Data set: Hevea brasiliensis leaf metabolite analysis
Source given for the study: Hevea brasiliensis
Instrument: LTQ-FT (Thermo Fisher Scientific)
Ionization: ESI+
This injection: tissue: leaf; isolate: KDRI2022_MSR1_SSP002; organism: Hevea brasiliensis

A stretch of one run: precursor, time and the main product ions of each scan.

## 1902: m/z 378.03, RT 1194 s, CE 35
309.96 999

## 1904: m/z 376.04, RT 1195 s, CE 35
307.96 999

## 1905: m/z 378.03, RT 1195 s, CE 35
309.98 999

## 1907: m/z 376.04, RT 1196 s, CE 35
307.97 999

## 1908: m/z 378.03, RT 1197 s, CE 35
309.97 999

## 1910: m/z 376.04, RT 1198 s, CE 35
307.95 999

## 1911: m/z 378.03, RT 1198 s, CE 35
309.98 999

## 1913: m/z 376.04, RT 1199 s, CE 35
307.97 999

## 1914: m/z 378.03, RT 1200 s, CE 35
309.97 999

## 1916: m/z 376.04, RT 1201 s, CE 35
307.97 999

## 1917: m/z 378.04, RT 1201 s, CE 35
309.99 999

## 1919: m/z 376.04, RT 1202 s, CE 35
307.98 999
